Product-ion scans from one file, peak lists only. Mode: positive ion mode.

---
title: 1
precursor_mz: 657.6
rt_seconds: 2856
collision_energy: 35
peaks:
  648.5: 100
  639.5: 71
  641.9: 44
  645.6: 41
  646.5: 27
  649.2: 27
  640.6: 26
  647.6: 22
  613.8: 20
  565.9: 18
  631.6: 17
  651.1: 15
  598.1: 15
  613.0: 15

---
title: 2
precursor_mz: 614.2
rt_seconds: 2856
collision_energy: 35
peaks:
  595.8: 100
  541.5: 99
  605.7: 76
  604.9: 73
  601.9: 68
  596.7: 61
  550.0: 58
  569.9: 49
  571.9: 49
  597.3: 49
  542.6: 42
  588.4: 40
  550.9: 35
  614.3: 32

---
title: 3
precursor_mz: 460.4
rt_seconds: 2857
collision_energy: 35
peaks:
  345.2: 100
  450.9: 32
  443.3: 29
  448.4: 21
  441.8: 16
  442.5: 15
  175.0: 15
  416.0: 13
  445.1: 13
  445.9: 12
  403.9: 10
  453.8: 10
  452.8: 9
  434.1: 8

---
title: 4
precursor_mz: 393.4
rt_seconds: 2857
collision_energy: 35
peaks:
  378.5: 100
  321.8: 97
  349.8: 92
  305.7: 83
  302.8: 66
  384.0: 56
  375.0: 54
  385.0: 53
  386.8: 43
  380.8: 43
  320.9: 41
  367.0: 41
  348.9: 39
  319.9: 36

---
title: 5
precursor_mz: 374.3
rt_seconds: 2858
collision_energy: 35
peaks:
  362.5: 100
  354.0: 69
  330.0: 51
  364.7: 45
  365.6: 43
  374.6: 42
  368.1: 29
  359.7: 29
  317.2: 28
  329.2: 28
  331.0: 27
  346.8: 25
  348.9: 21
  310.0: 21

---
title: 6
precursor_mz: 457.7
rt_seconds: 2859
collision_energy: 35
peaks:
  445.3: 100
  442.3: 95
  440.3: 72
  448.4: 70
  447.3: 69
  439.5: 68
  438.9: 68
  413.9: 52
  444.1: 51
  451.3: 49
  443.2: 48
  329.6: 47
  413.1: 42
  449.4: 41

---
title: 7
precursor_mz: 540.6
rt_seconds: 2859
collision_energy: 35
peaks:
  529.4: 100
  531.1: 99
  456.2: 70
  523.0: 68
  450.2: 62
  522.1: 58
  473.5: 58
  468.0: 51
  274.2: 50
  532.3: 48
  528.5: 48
  495.8: 46
  497.8: 46
  480.0: 42

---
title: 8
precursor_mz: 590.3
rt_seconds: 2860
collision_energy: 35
peaks:
  581.1: 100
  572.5: 30
  575.3: 27
  530.4: 19
  579.8: 15
  545.9: 14
  571.6: 14
  574.6: 13
  581.9: 13
  576.3: 12
  523.7: 12
  518.0: 12
  564.4: 12
  517.2: 11

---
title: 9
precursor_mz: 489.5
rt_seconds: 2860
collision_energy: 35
peaks:
  480.0: 100
  444.8: 99
  480.8: 89
  474.6: 62
  445.7: 56
  489.8: 54
  471.0: 54
  463.6: 52
  472.2: 50
  481.6: 46
  476.5: 45
  477.3: 44
  432.9: 43
  424.7: 37

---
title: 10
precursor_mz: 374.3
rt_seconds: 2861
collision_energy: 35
peaks:
  362.6: 100
  354.0: 70
  330.1: 57
  355.9: 49
  364.9: 47
  329.2: 35
  368.5: 34
  371.2: 29
  330.9: 27
  363.7: 24
  359.8: 23
  365.7: 23
  369.5: 22
  332.4: 22

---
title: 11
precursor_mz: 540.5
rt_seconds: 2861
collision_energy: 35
peaks:
  450.4: 100
  523.0: 61
  530.9: 60
  274.3: 57
  473.8: 56
  497.5: 48
  456.3: 48
  480.0: 48
  531.8: 47
  526.0: 47
  529.9: 45
  529.3: 44
  527.3: 39
  521.9: 36

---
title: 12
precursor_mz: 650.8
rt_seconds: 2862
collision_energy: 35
peaks:
  641.7: 100
  633.5: 60
  632.5: 43
  639.5: 28
  635.8: 24
  578.7: 21
  607.5: 19
  631.4: 18
  642.5: 17
  608.7: 17
  634.7: 16
  638.4: 14
  637.2: 14
  606.5: 14

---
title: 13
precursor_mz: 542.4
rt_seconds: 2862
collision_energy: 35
peaks:
  532.8: 100
  533.5: 89
  523.9: 82
  497.6: 60
  527.3: 59
  498.6: 56
  529.8: 55
  515.9: 51
  526.3: 49
  516.8: 39
  469.2: 36
  485.7: 34
  524.7: 34
  531.4: 31

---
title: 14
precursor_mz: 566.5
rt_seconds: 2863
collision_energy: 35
peaks:
  509.0: 100
  548.6: 53
  557.1: 31
  435.5: 21
  322.3: 14
  554.1: 11
  548.0: 11
  550.8: 11
  558.3: 10
  522.9: 9
  453.4: 9
  476.8: 8
  500.1: 7
  493.8: 7

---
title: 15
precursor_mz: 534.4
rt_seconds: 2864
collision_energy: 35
peaks:
  516.7: 100
  317.3: 87
  204.0: 86
  525.6: 82
  445.4: 76
  476.2: 64
  400.1: 56
  448.1: 35
  517.5: 35
  345.1: 34
  231.0: 24
  419.2: 22
  458.2: 12
  382.2: 9

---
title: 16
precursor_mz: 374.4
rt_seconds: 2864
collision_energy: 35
peaks:
  365.0: 100
  362.8: 93
  368.3: 37
  330.0: 36
  351.8: 30
  331.0: 30
  371.0: 29
  356.2: 28
  362.0: 28
  247.1: 27
  369.4: 27
  357.2: 26
  366.1: 26
  345.8: 25

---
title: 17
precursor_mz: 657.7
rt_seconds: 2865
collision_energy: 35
peaks:
  639.3: 100
  648.5: 98
  645.2: 71
  641.5: 43
  646.1: 43
  646.8: 38
  613.1: 37
  595.2: 24
  602.9: 23
  614.0: 23
  647.7: 23
  640.6: 22
  657.8: 16
  585.5: 16

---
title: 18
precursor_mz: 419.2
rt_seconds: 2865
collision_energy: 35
peaks:
  374.5: 100
  410.1: 87
  392.7: 73
  375.7: 71
  419.0: 68
  404.2: 64
  401.0: 63
  410.8: 52
  348.7: 50
  405.0: 44
  413.4: 40
  402.0: 39
  393.8: 35
  408.9: 34

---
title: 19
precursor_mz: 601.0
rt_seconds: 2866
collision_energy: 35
peaks:
  588.4: 100
  538.0: 64
  591.6: 52
  509.0: 43
  586.1: 40
  558.1: 31
  582.3: 31
  537.3: 30
  589.5: 27
  536.3: 25
  477.2: 24
  583.3: 23
  592.5: 23
  580.7: 22

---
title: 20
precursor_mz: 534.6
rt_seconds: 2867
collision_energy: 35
peaks:
  516.8: 100
  317.3: 97
  525.6: 88
  204.0: 87
  445.3: 70
  476.2: 64
  400.1: 49
  517.5: 36
  448.1: 36
  345.1: 32
  230.9: 30
  419.4: 26
  458.2: 15
  186.0: 11

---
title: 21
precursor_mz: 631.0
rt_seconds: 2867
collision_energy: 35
peaks:
  575.5: 100
  345.4: 67
  353.2: 64
  460.4: 64
  555.2: 52
  613.0: 52
  537.2: 47
  440.3: 35
  502.5: 32
  240.0: 22
  325.1: 21
  274.3: 20
  422.2: 12
  557.4: 11

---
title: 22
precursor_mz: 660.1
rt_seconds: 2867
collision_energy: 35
peaks:
  650.5: 100
  642.1: 47
  530.8: 41
  641.4: 34
  353.0: 30
  345.3: 28
  537.2: 26
  615.6: 21
  440.4: 18
  644.9: 14
  274.1: 13
  460.4: 13
  325.2: 10
  587.0: 10

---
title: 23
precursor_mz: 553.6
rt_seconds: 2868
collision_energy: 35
peaks:
  544.4: 100
  495.8: 17
  489.3: 12
  535.3: 10
  536.0: 10
  438.2: 9
  487.1: 8
  480.6: 4
  496.6: 4
  509.0: 4
  478.9: 3
  539.6: 3
  509.9: 2
  553.4: 2

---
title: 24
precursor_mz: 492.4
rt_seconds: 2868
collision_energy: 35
peaks:
  432.8: 100
  482.5: 86
  447.8: 76
  483.4: 72
  420.8: 51
  476.3: 49
  484.5: 48
  477.3: 48
  474.5: 44
  465.7: 44
  419.7: 44
  449.7: 42
  466.8: 42
  448.9: 41

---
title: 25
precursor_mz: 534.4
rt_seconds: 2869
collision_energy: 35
peaks:
  517.1: 100
  204.1: 99
  317.3: 99
  445.4: 92
  525.6: 82
  476.3: 64
  400.1: 54
  345.2: 35
  516.4: 33
  419.4: 33
  448.0: 32
  231.1: 26
  458.1: 13
  186.0: 10

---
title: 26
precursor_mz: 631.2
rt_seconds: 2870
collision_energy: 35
peaks:
  575.5: 100
  345.4: 58
  460.4: 52
  353.2: 48
  613.1: 45
  555.3: 44
  537.2: 34
  502.5: 34
  440.2: 30
  274.2: 18
  325.1: 17
  240.1: 16
  557.4: 12
  422.2: 11

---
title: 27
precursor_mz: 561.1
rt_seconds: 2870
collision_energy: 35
peaks:
  552.0: 100
  543.4: 24
  542.7: 21
  445.8: 16
  516.9: 15
  503.4: 13
  494.7: 12
  499.2: 9
  437.1: 7
  373.6: 5
  501.1: 5
  497.0: 5
  501.9: 5
  544.1: 5

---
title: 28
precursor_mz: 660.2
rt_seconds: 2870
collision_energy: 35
peaks:
  650.7: 100
  642.4: 68
  585.5: 57
  588.7: 42
  641.5: 37
  615.6: 29
  646.8: 28
  617.0: 26
  651.4: 25
  647.6: 23
  587.7: 23
  590.4: 23
  530.5: 19
  598.3: 19

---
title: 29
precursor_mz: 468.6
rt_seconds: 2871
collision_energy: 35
peaks:
  377.8: 100
  408.8: 46
  395.6: 25
  423.9: 23
  452.7: 21
  364.0: 20
  460.1: 19
  459.0: 16
  450.3: 15
  393.6: 13
  442.6: 13
  456.1: 12
  440.9: 11
  424.9: 11

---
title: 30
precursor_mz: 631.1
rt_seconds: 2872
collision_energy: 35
peaks:
  575.4: 100
  460.3: 55
  345.3: 48
  555.3: 46
  353.2: 45
  613.0: 44
  537.2: 35
  502.5: 34
  440.2: 31
  325.3: 17
  240.1: 17
  274.3: 12
  422.3: 12
  557.4: 9

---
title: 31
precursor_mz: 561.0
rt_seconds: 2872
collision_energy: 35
peaks:
  551.7: 100
  543.1: 63
  552.4: 29
  445.6: 25
  494.5: 20
  499.2: 17
  516.8: 17
  503.2: 16
  437.0: 9
  501.8: 8
  373.6: 7
  481.6: 7
  486.4: 6
  490.5: 6

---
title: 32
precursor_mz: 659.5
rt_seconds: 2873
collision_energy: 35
peaks:
  641.6: 100
  646.9: 84
  650.6: 63
  585.1: 57
  615.9: 52
  585.8: 52
  649.7: 49
  647.8: 48
  586.7: 46
  644.8: 44
  531.0: 41
  598.7: 40
  583.6: 38
  640.7: 38

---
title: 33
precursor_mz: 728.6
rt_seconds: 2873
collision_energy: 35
peaks:
  288.2: 100
  711.6: 12
  710.5: 6
  653.6: 5
  441.2: 5
  637.9: 4
  709.9: 3
  271.2: 3
  554.5: 3
  386.3: 3
  718.8: 2
  499.4: 2
  403.4: 2

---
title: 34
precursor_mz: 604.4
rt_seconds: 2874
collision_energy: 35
peaks:
  587.4: 100
  595.1: 20
  540.6: 13
  591.8: 10
  586.4: 10
  592.9: 9
  560.5: 8
  541.5: 8
  596.1: 8
  559.7: 7
  561.6: 7
  594.2: 6
  536.4: 6
  589.1: 6

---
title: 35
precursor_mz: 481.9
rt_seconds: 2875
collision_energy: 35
peaks:
  391.7: 100
  422.8: 62
  481.8: 61
  437.8: 61
  473.1: 44
  377.8: 43
  464.0: 40
  408.9: 36
  471.8: 34
  469.5: 31
  465.3: 30
  436.8: 29
  475.9: 27
  466.1: 27

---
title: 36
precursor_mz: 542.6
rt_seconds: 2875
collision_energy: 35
peaks:
  533.2: 100
  526.6: 59
  498.9: 55
  523.9: 54
  532.6: 53
  467.8: 43
  524.9: 43
  516.7: 39
  501.0: 30
  497.7: 29
  527.4: 28
  533.9: 27
  530.0: 27
  469.8: 26

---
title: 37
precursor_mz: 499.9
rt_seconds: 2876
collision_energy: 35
peaks:
  490.7: 100
  487.4: 83
  481.9: 71
  499.8: 70
  489.7: 65
  481.0: 55
  425.9: 54
  482.9: 34
  457.0: 33
  483.7: 30
  493.7: 28
  456.0: 25
  458.0: 25
  491.6: 23

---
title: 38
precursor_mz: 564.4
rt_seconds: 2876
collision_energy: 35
peaks:
  554.8: 100
  547.2: 43
  546.1: 29
  519.6: 25
  403.1: 20
  555.6: 18
  520.8: 18
  473.9: 17
  544.3: 14
  521.8: 12
  548.3: 11
  477.0: 11
  553.5: 10
  506.6: 9

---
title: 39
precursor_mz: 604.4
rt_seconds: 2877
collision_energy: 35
peaks:
  587.4: 100
  540.5: 18
  594.8: 16
  592.4: 14
  586.1: 13
  560.4: 10
  595.6: 8
  604.8: 8
  588.6: 7
  578.7: 6
  591.5: 6
  545.6: 5
  532.9: 5
  536.8: 5

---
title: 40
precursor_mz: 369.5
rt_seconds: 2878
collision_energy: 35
peaks:
  325.0: 100
  242.8: 93
  363.7: 91
  363.0: 81
  331.0: 59
  351.1: 59
  325.8: 56
  327.0: 50
  344.7: 49
  360.6: 48
  345.6: 45
  341.1: 40
  352.0: 37
  353.8: 37

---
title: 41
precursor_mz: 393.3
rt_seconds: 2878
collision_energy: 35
peaks:
  321.8: 100
  302.8: 85
  349.8: 81
  378.3: 78
  383.9: 59
  305.8: 58
  386.5: 57
  321.0: 53
  375.1: 43
  376.3: 42
  319.9: 36
  348.8: 34
  367.7: 32
  366.7: 30

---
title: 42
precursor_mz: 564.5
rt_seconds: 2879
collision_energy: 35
peaks:
  547.4: 100
  554.8: 66
  555.4: 56
  546.3: 22
  553.0: 19
  553.9: 16
  520.7: 15
  473.9: 13
  552.0: 12
  538.7: 12
  519.9: 12
  548.7: 10
  556.7: 9
  490.8: 9

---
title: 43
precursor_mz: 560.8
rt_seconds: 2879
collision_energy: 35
peaks:
  551.8: 100
  542.7: 42
  543.4: 20
  445.8: 15
  516.9: 12
  503.3: 12
  494.4: 11
  499.3: 8
  493.0: 6
  445.1: 5
  437.1: 4
  547.6: 4
  502.0: 4
  516.2: 4

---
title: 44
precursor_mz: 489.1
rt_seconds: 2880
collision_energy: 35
peaks:
  479.4: 100
  476.8: 78
  471.3: 65
  477.9: 48
  444.9: 45
  463.5: 43
  473.3: 37
  488.9: 35
  419.7: 35
  483.6: 32
  470.5: 32
  480.5: 32
  469.5: 31
  448.0: 31

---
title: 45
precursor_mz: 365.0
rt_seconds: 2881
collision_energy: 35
peaks:
  213.1: 100
  185.2: 40
  288.1: 38
  281.2: 12
  321.1: 4
  355.6: 3
  347.1: 3
  346.4: 3
  319.2: 3
  320.3: 2
  321.8: 2
  306.9: 2

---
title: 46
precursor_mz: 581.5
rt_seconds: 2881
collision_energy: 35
peaks:
  566.5: 100
  508.8: 59
  461.0: 12
  509.5: 12
  515.9: 8
  568.9: 4
  395.9: 4
  433.1: 3
  572.2: 3
  537.0: 2

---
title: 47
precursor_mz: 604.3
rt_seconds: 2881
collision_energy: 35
peaks:
  587.4: 100
  586.7: 40
  540.5: 30
  595.5: 26
  591.7: 24
  594.7: 21
  585.6: 18
  560.8: 18
  588.2: 18
  532.6: 16
  545.8: 15
  592.5: 15
  559.6: 13
  593.9: 13

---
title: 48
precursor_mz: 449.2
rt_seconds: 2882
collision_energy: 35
peaks:
  404.9: 100
  422.4: 85
  440.3: 69
  430.7: 46
  439.6: 42
  437.2: 39
  423.7: 35
  394.1: 32
  376.7: 32
  442.4: 31
  438.7: 31
  435.4: 29
  405.7: 27
  433.2: 27

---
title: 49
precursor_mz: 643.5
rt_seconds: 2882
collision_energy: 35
peaks:
  631.3: 100
  598.8: 84
  633.4: 81
  635.4: 69
  634.4: 66
  617.5: 59
  568.8: 57
  600.1: 55
  570.9: 52
  584.8: 51
  625.8: 49
  570.0: 48
  624.9: 46
  630.2: 43

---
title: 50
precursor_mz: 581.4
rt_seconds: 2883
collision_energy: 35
peaks:
  566.4: 100
  509.0: 63
  461.2: 11
  516.1: 8
  568.9: 4
  433.2: 4
  395.8: 3
  460.5: 3

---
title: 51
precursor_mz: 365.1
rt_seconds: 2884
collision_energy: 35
peaks:
  213.1: 100
  185.1: 44
  288.2: 34
  281.0: 9
  320.9: 4
  347.2: 3
  322.0: 2
  365.0: 2

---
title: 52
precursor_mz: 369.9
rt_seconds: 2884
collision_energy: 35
peaks:
  242.8: 100
  369.9: 85
  325.1: 67
  351.4: 62
  360.8: 61
  363.2: 53
  352.2: 49
  325.9: 47
  364.7: 39
  366.9: 38
  345.8: 38
  331.1: 34
  358.0: 33
  327.0: 32

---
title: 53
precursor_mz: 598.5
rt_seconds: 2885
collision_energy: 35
peaks:
  586.4: 100
  524.8: 99
  554.7: 86
  580.1: 83
  589.1: 82
  583.8: 65
  526.7: 59
  509.0: 50
  585.5: 43
  587.2: 40
  535.0: 39
  582.7: 38
  536.0: 36
  523.8: 33

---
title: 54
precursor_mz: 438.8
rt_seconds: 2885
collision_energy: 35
peaks:
  429.3: 100
  395.1: 100
  395.9: 98
  366.8: 98
  438.8: 96
  412.7: 96
  348.9: 91
  426.5: 68
  394.2: 66
  421.2: 58
  412.0: 46
  420.3: 44
  368.9: 44
  334.8: 43

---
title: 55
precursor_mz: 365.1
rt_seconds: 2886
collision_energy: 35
peaks:
  213.0: 100
  185.0: 42
  288.2: 37
  281.3: 11
  321.0: 4
  258.7: 3
  319.8: 2
  365.0: 2
  336.9: 2
  353.0: 2

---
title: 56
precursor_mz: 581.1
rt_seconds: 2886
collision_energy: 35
peaks:
  566.6: 100
  509.1: 82
  571.6: 15
  536.8: 9
  572.6: 8
  537.6: 7
  563.5: 7
  461.4: 6
  516.9: 6
  520.6: 5
  517.8: 5
  516.0: 5
  506.0: 4
  433.2: 4

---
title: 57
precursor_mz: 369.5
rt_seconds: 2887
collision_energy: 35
peaks:
  363.7: 100
  324.9: 73
  242.8: 68
  325.9: 65
  330.9: 55
  342.8: 54
  350.9: 48
  360.0: 45
  351.9: 37
  343.9: 35
  369.9: 34
  358.9: 33
  345.8: 33
  358.0: 33

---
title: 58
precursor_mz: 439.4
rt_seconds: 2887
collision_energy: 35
peaks:
  395.8: 100
  413.6: 51
  366.9: 41
  420.9: 38
  429.6: 37
  430.4: 36
  439.7: 36
  395.1: 34
  411.8: 30
  422.3: 27
  366.2: 26
  427.0: 25
  412.6: 23
  348.7: 22

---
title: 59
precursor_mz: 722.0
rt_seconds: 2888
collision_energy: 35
peaks:
  703.5: 100
  712.5: 87
  659.4: 19
  708.7: 18
  705.8: 18
  649.5: 15
  677.4: 13
  704.5: 13
  652.9: 12
  593.0: 12
  613.4: 10
  650.6: 10
  633.2: 10
  711.4: 9

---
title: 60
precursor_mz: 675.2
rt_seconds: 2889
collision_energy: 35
peaks:
  657.1: 100
  666.3: 84
  610.6: 76
  665.6: 67
  659.2: 62
  602.9: 45
  664.3: 44
  616.4: 41
  660.3: 41
  667.0: 39
  633.3: 39
  634.2: 34
  615.1: 33
  605.9: 33

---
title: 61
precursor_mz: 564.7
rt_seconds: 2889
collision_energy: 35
peaks:
  547.4: 100
  555.5: 3
  554.7: 3
  503.3: 2
  546.2: 2

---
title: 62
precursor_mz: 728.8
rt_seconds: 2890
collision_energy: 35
peaks:
  288.1: 100
  711.6: 13
  710.5: 9
  441.1: 4
  554.3: 3
  499.5: 3
  271.2: 2
  526.4: 2
  712.5: 2

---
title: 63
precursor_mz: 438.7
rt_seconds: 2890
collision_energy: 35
peaks:
  366.8: 100
  438.9: 68
  394.9: 61
  393.9: 51
  424.7: 44
  430.0: 44
  349.0: 43
  420.3: 43
  429.4: 42
  396.0: 37
  412.7: 37
  426.0: 36
  421.3: 35
  366.1: 34

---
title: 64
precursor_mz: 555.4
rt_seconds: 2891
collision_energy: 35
peaks:
  546.0: 100
  536.6: 20
  497.2: 19
  537.4: 19
  482.9: 17
  510.9: 16
  514.2: 15
  528.9: 14
  511.9: 13
  481.0: 13
  482.1: 10
  512.8: 10
  539.6: 10
  555.2: 9

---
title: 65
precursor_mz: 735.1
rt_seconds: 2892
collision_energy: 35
peaks:
  722.1: 100
  717.0: 91
  719.7: 76
  675.8: 57
  717.7: 55
  725.6: 49
  716.2: 49
  722.8: 49
  671.6: 42
  726.6: 37
  735.1: 36
  662.0: 35
  658.2: 32
  660.8: 31

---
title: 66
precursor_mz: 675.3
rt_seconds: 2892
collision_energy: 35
peaks:
  665.8: 100
  633.4: 68
  657.1: 51
  658.1: 39
  663.2: 31
  601.8: 30
  610.8: 30
  603.6: 26
  631.5: 24
  666.7: 24
  664.4: 23
  659.5: 22
  661.2: 22
  660.2: 21

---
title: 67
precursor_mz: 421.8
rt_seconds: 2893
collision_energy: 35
peaks:
  331.8: 100
  395.8: 91
  378.9: 78
  377.0: 74
  421.8: 73
  331.0: 62
  405.3: 61
  414.0: 59
  394.4: 59
  396.7: 55
  349.4: 54
  411.9: 53
  377.9: 51
  407.8: 46

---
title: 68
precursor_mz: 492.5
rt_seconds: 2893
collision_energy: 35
peaks:
  432.9: 100
  476.4: 65
  474.1: 64
  484.1: 44
  419.8: 44
  480.7: 43
  482.6: 40
  475.0: 37
  466.7: 36
  448.7: 35
  483.4: 34
  492.7: 32
  401.9: 30
  435.1: 28

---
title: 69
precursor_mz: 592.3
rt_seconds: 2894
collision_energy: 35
peaks:
  574.3: 100
  582.8: 70
  579.9: 60
  408.2: 56
  547.5: 39
  532.0: 38
  578.3: 34
  576.4: 31
  577.2: 29
  317.3: 25
  510.3: 24
  548.7: 22
  527.8: 22
  584.2: 21

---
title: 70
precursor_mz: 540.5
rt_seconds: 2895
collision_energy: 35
peaks:
  450.3: 100
  456.7: 83
  274.2: 82
  474.0: 76
  468.1: 63
  529.5: 62
  460.5: 49
  480.2: 49
  530.8: 45
  526.3: 41
  524.5: 30
  522.3: 29
  498.1: 28
  521.5: 26

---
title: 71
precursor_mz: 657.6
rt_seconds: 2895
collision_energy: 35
peaks:
  648.8: 100
  639.5: 83
  642.8: 50
  638.7: 46
  600.2: 45
  585.8: 44
  584.4: 40
  646.6: 40
  644.9: 34
  641.7: 34
  612.9: 29
  583.7: 29
  598.0: 29
  599.0: 28

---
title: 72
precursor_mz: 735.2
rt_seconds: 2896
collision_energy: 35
peaks:
  722.3: 100
  723.3: 90
  719.0: 89
  717.5: 86
  716.7: 74
  387.3: 67
  674.7: 61
  668.7: 60
  672.6: 60
  671.3: 59
  725.1: 57
  645.3: 56
  663.7: 52
  726.3: 50

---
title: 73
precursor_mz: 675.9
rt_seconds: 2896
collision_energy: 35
peaks:
  666.1: 100
  633.5: 81
  657.5: 66
  661.9: 46
  611.2: 34
  660.1: 25
  274.2: 23
  666.8: 13
  615.6: 13
  460.4: 13
  634.5: 12
  663.5: 12
  603.7: 11
  656.2: 10

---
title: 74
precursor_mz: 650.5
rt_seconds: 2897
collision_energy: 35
peaks:
  641.7: 100
  632.2: 72
  638.1: 69
  640.8: 51
  633.9: 39
  605.8: 37
  606.7: 35
  578.5: 34
  591.8: 31
  642.3: 30
  636.4: 25
  584.8: 24
  624.7: 24
  635.4: 23

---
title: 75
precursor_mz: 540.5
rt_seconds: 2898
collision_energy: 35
peaks:
  450.7: 100
  497.7: 89
  480.4: 82
  522.9: 80
  274.4: 79
  531.1: 76
  473.9: 71
  522.2: 65
  530.0: 64
  526.2: 60
  520.0: 58
  460.4: 55
  474.6: 53
  468.2: 52

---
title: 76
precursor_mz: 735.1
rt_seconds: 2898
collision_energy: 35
peaks:
  716.5: 100
  671.6: 88
  725.4: 65
  723.8: 63
  722.6: 52
  718.0: 48
  627.3: 48
  656.2: 44
  662.1: 43
  663.2: 42
  670.5: 41
  721.4: 39
  665.5: 37
  664.4: 35

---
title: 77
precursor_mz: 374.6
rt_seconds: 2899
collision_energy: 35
peaks:
  362.6: 100
  374.7: 77
  364.8: 75
  331.0: 70
  365.7: 70
  329.8: 67
  363.9: 59
  356.1: 51
  357.0: 45
  346.9: 39
  369.7: 35
  302.2: 34
  317.1: 33
  310.1: 33

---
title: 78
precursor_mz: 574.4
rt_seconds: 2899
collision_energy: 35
peaks:
  565.0: 100
  556.1: 49
  557.2: 26
  562.0: 25
  559.9: 19
  558.8: 19
  529.5: 19
  501.6: 18
  500.8: 18
  560.9: 17
  513.4: 16
  574.7: 15
  563.9: 15
  483.9: 14

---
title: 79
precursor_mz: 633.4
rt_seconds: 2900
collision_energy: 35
peaks:
  624.5: 100
  623.6: 84
  615.2: 82
  622.3: 52
  554.4: 52
  618.0: 44
  621.4: 41
  569.8: 39
  591.6: 33
  589.8: 33
  575.4: 31
  616.0: 29
  620.4: 26
  568.1: 25

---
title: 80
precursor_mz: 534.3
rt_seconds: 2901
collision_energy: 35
peaks:
  516.9: 100
  204.1: 92
  317.2: 91
  525.6: 85
  445.3: 77
  476.3: 61
  400.2: 48
  345.1: 31
  231.1: 28
  448.1: 28
  516.2: 22
  419.4: 18
  458.0: 14
  459.3: 11

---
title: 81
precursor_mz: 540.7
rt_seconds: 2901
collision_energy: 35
peaks:
  529.7: 100
  456.2: 90
  274.2: 84
  480.0: 75
  450.4: 73
  530.9: 70
  524.8: 63
  468.1: 48
  522.4: 48
  432.8: 47
  526.1: 46
  474.1: 45
  460.3: 44
  476.4: 43

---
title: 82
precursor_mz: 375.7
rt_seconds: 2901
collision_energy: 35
peaks:
  331.0: 100
  331.8: 85
  246.8: 66
  264.8: 61
  365.8: 54
  375.8: 51
  357.0: 45
  369.0: 41
  363.3: 41
  372.5: 39
  348.9: 39
  358.4: 35
  366.7: 33
  248.0: 30

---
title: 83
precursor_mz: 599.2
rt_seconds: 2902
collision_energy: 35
peaks:
  586.9: 100
  508.7: 68
  581.3: 59
  554.7: 52
  533.3: 51
  526.7: 50
  537.0: 49
  524.8: 48
  589.6: 45
  590.5: 43
  580.4: 42
  556.8: 36
  598.8: 35
  510.8: 33

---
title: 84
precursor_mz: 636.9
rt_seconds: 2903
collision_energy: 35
peaks:
  627.5: 100
  619.3: 78
  593.5: 73
  636.7: 72
  625.4: 66
  618.1: 63
  629.9: 61
  628.5: 60
  592.6: 59
  621.7: 56
  626.5: 49
  567.3: 45
  620.9: 42
  610.4: 39

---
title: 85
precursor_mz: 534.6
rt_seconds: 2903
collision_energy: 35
peaks:
  525.6: 100
  516.8: 88
  317.2: 83
  204.1: 75
  445.4: 69
  476.2: 54
  400.2: 43
  448.1: 30
  345.1: 30
  517.4: 29
  231.1: 22
  419.3: 19
  185.0: 11
  382.1: 11

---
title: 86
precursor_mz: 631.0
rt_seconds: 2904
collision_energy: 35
peaks:
  575.4: 100
  345.3: 64
  460.4: 62
  353.2: 58
  555.2: 56
  613.0: 45
  537.2: 43
  502.4: 36
  440.2: 29
  240.0: 19
  325.2: 16
  274.3: 15
  557.4: 12
  613.6: 11

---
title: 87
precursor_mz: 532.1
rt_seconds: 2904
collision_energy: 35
peaks:
  522.6: 100
  514.1: 73
  519.8: 67
  489.2: 40
  516.4: 38
  523.5: 32
  524.3: 31
  472.7: 31
  459.9: 30
  490.3: 30
  526.2: 27
  491.1: 26
  473.8: 25
  513.0: 25

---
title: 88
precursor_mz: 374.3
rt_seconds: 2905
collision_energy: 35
peaks:
  364.0: 100
  330.0: 98
  347.7: 88
  356.0: 86
  364.9: 77
  365.8: 73
  362.5: 69
  330.9: 66
  360.4: 63
  371.6: 60
  370.1: 58
  350.8: 58
  367.7: 48
  353.8: 47

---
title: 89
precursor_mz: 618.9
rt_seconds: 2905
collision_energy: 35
peaks:
  601.3: 100
  603.3: 92
  606.6: 83
  609.8: 68
  607.3: 66
  555.3: 60
  574.9: 59
  554.1: 58
  503.5: 56
  600.4: 56
  598.5: 49
  605.3: 48
  592.5: 47
  558.8: 46

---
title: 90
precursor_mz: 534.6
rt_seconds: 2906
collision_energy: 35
peaks:
  525.7: 100
  516.7: 86
  204.1: 74
  445.4: 71
  317.3: 67
  476.3: 58
  400.2: 44
  345.2: 25
  448.1: 25
  419.4: 23
  517.5: 20
  231.2: 19
  458.1: 12
  459.2: 9

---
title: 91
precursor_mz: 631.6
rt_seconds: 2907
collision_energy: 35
peaks:
  575.4: 100
  353.2: 37
  613.1: 37
  555.2: 35
  460.4: 34
  345.4: 33
  537.2: 29
  502.5: 27
  440.2: 22
  240.0: 14
  274.3: 13
  325.2: 11
  556.3: 8
  461.5: 8
